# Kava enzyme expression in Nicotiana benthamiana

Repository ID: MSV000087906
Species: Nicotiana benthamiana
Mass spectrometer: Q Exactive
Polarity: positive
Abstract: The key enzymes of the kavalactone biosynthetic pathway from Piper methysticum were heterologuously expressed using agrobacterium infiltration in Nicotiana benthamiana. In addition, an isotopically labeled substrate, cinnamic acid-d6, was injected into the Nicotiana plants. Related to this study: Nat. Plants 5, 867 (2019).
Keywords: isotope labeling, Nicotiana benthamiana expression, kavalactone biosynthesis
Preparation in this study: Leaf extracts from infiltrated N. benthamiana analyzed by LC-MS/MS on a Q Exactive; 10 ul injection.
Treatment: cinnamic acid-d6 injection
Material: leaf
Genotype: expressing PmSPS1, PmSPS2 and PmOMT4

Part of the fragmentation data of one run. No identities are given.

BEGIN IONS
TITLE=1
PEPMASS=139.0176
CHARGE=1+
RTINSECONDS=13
121.0281 3
115.9698 10
113.9634 6
111.0440 3
97.9910 7
95.0489 4
94.0651 7
84.9595 2
79.0211 34
56.9650 100
END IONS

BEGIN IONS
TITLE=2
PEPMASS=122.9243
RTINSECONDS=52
97.0283 3
88.0230 62
79.0177 100
70.0125 19
56.9649 44
END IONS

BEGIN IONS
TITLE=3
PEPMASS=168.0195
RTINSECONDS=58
138.0180 91
131.0070 20
129.0126 9
117.0214 4
108.0164 100
99.0107 5
90.0549 4
90.0055 2
END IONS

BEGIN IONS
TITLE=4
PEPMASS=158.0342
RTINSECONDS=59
116.0051 6
80.0244 67
80.0204 22
79.0211 100
63.9978 5
END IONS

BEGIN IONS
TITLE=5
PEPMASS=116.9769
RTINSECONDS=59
71.0684 100
70.0651 26
END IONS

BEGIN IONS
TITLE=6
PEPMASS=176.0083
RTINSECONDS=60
146.0067 7
137.0013 2
125.0104 17
116.0051 100
106.9998 15
97.9942 2
86.0034 3
END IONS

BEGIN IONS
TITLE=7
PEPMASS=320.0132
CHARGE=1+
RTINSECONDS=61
260.0104 5
241.9996 49
200.0070 40
181.9965 100
163.9859 6
END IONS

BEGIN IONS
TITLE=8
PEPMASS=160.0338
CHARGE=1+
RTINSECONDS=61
82.0201 71
81.0169 100
80.0245 71
80.0203 24
79.0211 80
65.9935 5
63.9978 4
END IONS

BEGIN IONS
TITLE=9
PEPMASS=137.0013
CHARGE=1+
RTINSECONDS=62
125.0104 14
116.0051 100
108.9945 4
106.9999 20
97.9946 3
95.0088 9
86.0034 22
76.9980 6
END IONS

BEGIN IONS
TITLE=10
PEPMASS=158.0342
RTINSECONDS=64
116.0050 2
80.0244 68
80.0204 23
79.0211 100
63.9978 6
END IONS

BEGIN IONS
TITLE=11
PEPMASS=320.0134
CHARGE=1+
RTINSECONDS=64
260.0102 6
241.9997 51
205.0123 2
200.0071 46
181.9966 100
163.9856 5
END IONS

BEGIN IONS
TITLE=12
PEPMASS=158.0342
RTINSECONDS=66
116.0051 3
80.0244 66
80.0203 22
79.0211 100
63.9978 5
END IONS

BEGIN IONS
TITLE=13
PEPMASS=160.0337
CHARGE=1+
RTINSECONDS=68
82.0202 69
81.0169 100
80.0245 70
80.0204 23
79.0211 78
65.9935 5
63.9978 4
END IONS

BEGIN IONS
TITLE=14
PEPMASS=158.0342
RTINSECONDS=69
116.0050 4
80.0244 65
80.0203 22
79.0211 100
63.9978 6
END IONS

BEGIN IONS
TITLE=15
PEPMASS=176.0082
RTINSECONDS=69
146.0067 8
137.0012 2
125.0103 17
116.0050 100
106.9997 16
97.9940 3
86.0034 2
END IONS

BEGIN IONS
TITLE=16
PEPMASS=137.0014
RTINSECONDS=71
125.0104 19
116.0051 100
108.9945 4
106.9998 14
95.0088 11
86.0034 19
76.9980 5
END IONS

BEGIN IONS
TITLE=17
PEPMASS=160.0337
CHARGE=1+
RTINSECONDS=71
82.0201 72
81.0169 100
80.0245 69
80.0204 25
79.0211 81
65.9935 6
63.9978 4
END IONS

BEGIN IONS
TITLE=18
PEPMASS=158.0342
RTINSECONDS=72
116.0051 4
80.0244 66
80.0203 21
79.0211 100
63.9978 5
END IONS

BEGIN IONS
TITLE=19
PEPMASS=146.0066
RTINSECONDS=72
125.0104 16
116.0050 100
106.9999 17
101.0420 3
86.0034 10
82.0651 5
79.0211 10
72.0807 8
61.0107 4
55.0544 3
END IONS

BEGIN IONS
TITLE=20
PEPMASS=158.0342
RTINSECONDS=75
116.0050 5
80.0244 67
80.0203 23
79.0211 100
63.9978 5
END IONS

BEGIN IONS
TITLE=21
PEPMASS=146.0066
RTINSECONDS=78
125.0105 7
116.0051 100
106.9996 21
87.0265 4
86.0034 7
79.0212 14
72.0804 5
65.0055 4
62.0187 4
61.0498 4
END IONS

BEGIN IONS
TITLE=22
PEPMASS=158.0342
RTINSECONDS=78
117.0028 2
116.0051 14
106.9997 2
80.0245 67
80.0204 22
79.0211 100
63.9978 5
END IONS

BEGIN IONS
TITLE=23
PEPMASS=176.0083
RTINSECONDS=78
146.0067 8
137.0012 2
125.0104 18
116.0051 100
106.9997 16
97.9941 3
86.0034 3
END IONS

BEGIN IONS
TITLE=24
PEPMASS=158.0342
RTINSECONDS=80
125.0104 3
117.0028 4
116.0050 22
106.9997 4
80.0244 67
80.0203 23
79.0211 100
63.9978 5
END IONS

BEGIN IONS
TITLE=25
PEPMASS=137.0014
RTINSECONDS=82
125.0104 18
121.0646 7
120.0442 4
116.0051 100
108.9950 3
106.9998 16
95.0087 14
86.0034 18
79.0212 2
76.9978 3
END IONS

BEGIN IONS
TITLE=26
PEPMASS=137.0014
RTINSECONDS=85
125.0104 13
121.0647 3
120.0443 2
116.0051 100
108.9951 4
106.9998 23
97.9945 2
95.0088 9
86.0035 21
76.9982 4
END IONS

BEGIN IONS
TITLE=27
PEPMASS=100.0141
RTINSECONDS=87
95.0087 43
86.0034 100
83.0855 7
83.0126 2
79.0215 6
76.9981 18
63.9978 8
62.9899 3
56.9650 19
55.0543 3
END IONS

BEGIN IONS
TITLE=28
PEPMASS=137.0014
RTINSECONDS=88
125.0105 13
120.0011 4
116.0051 100
108.9948 4
107.9895 2
106.9998 26
97.9946 3
95.0087 9
86.0034 21
76.9980 5
END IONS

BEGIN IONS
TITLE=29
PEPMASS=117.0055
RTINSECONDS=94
98.9840 6
89.0788 7
72.0442 5
71.9293 3
71.0684 100
70.0651 29
69.0334 3
62.0186 14
END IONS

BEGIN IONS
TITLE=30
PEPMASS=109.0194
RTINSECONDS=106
104.0141 2
95.0086 73
86.0030 100
79.0210 9
76.9980 16
63.9977 7
56.9649 12
END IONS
